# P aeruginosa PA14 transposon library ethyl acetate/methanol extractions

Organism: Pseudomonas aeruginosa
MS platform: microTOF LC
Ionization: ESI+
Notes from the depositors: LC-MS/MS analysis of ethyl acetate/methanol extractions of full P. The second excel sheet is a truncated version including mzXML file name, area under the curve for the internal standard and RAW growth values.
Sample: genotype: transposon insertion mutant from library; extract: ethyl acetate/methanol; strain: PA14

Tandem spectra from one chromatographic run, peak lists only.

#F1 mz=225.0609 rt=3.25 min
(119.990,4.0)
(120.046,3.5)
(128.039,4.8)
(136.015,3.1)
(153.040,3.2)
(156.063,3.6)
(159.072,5.6)
(170.059,6.0)
(171.048,6.7)
(178.027,7.6)
(179.053,100.0)
(180.055,18.6)
(181.160,3.7)
(197.067,4.1)
(198.082,4.1)
(206.009,4.8)
(207.048,28.7)
(208.054,8.4)

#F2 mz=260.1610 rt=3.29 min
(130.055,2.1)
(137.963,2.2)
(144.041,2.2)
(146.052,5.1)
(147.061,9.5)
(158.057,4.2)
(159.062,18.6)
(162.052,2.9)
(172.068,5.6)
(175.055,31.4)
(176.059,7.0)
(186.088,9.7)
(187.088,2.3)
(188.066,7.8)
(189.072,3.2)
(210.062,2.1)
(258.148,2.2)
(260.162,100.0)

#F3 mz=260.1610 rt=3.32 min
(146.052,4.7)
(147.060,4.8)
(158.052,4.2)
(159.062,14.7)
(162.047,5.4)
(172.067,5.8)
(174.052,1.6)
(174.943,1.5)
(175.058,31.8)
(176.063,5.5)
(184.070,2.3)
(186.086,4.0)
(187.095,3.0)
(188.068,4.3)
(202.079,1.5)
(214.120,3.0)
(258.161,1.8)
(260.162,100.0)

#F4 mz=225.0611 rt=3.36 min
(128.042,3.2)
(130.034,3.9)
(152.043,6.9)
(153.037,5.4)
(170.054,3.3)
(171.051,4.9)
(179.056,100.0)
(180.059,9.8)
(197.069,7.1)
(207.051,30.4)
(208.055,8.9)
(225.061,17.1)

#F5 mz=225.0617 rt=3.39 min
(152.042,9.1)
(153.041,8.2)
(170.053,5.5)
(171.051,3.9)
(178.042,3.3)
(179.053,100.0)
(180.059,19.4)
(197.068,7.1)
(207.052,50.0)
(208.054,6.3)
(225.063,10.9)

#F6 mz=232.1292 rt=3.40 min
(103.965,8.4)
(116.049,7.0)
(130.053,11.6)
(132.067,7.6)
(143.064,9.4)
(144.033,11.9)
(147.060,6.7)
(158.054,27.8)
(159.062,100.0)
(160.059,10.5)
(162.047,24.8)
(169.065,8.9)
(172.071,35.3)
(173.076,6.5)
(175.058,10.0)
(186.085,50.1)
(187.095,7.3)
(232.128,85.7)

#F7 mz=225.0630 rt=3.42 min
(152.043,7.5)
(153.040,3.1)
(170.054,3.4)
(179.056,100.0)
(180.058,12.8)
(197.066,6.7)
(207.052,32.4)
(208.055,5.8)
(225.062,7.7)

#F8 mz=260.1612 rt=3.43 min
(146.052,4.0)
(147.054,3.0)
(158.053,2.5)
(159.062,16.3)
(160.061,3.9)
(162.048,6.2)
(172.068,4.7)
(174.050,2.7)
(175.057,26.0)
(176.061,5.4)
(186.082,7.3)
(188.066,4.8)
(189.071,2.2)
(199.095,2.7)
(200.095,2.1)
(242.152,2.7)
(258.153,5.0)
(260.162,100.0)

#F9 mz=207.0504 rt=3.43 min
(102.018,6.5)
(105.040,6.3)
(128.047,5.6)
(130.023,6.7)
(147.094,7.4)
(151.028,4.6)
(152.039,9.3)
(153.044,9.3)
(160.095,7.4)
(173.076,8.4)
(178.050,7.4)
(179.056,100.0)
(180.054,11.1)
(198.071,6.7)

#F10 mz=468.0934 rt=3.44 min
(158.077,4.0)
(168.023,3.9)
(179.050,7.7)
(189.043,4.4)
(199.149,4.0)
(207.051,10.0)
(209.121,4.4)
(219.006,4.7)
(225.067,6.6)
(229.162,4.1)
(244.138,5.9)
(247.046,100.0)
(247.154,5.2)
(253.041,23.7)
(262.043,16.1)
(273.049,8.8)
(337.260,5.2)
(368.162,4.5)

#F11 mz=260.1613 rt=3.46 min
(133.036,1.5)
(146.054,5.1)
(147.059,5.7)
(158.052,2.2)
(159.061,12.3)
(162.048,9.1)
(172.072,7.2)
(175.057,26.5)
(176.059,4.8)
(184.069,1.7)
(186.086,7.1)
(187.082,2.5)
(188.064,4.7)
(189.069,3.4)
(198.084,2.0)
(200.103,2.1)
(225.861,1.6)
(260.164,100.0)

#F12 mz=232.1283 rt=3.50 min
(104.044,4.1)
(130.061,4.8)
(133.036,8.9)
(146.055,25.4)
(147.062,24.5)
(151.025,4.1)
(159.061,8.6)
(172.959,4.3)
(175.057,78.9)
(176.057,15.9)
(186.053,4.1)
(187.054,5.2)
(188.064,12.3)
(232.130,100.0)
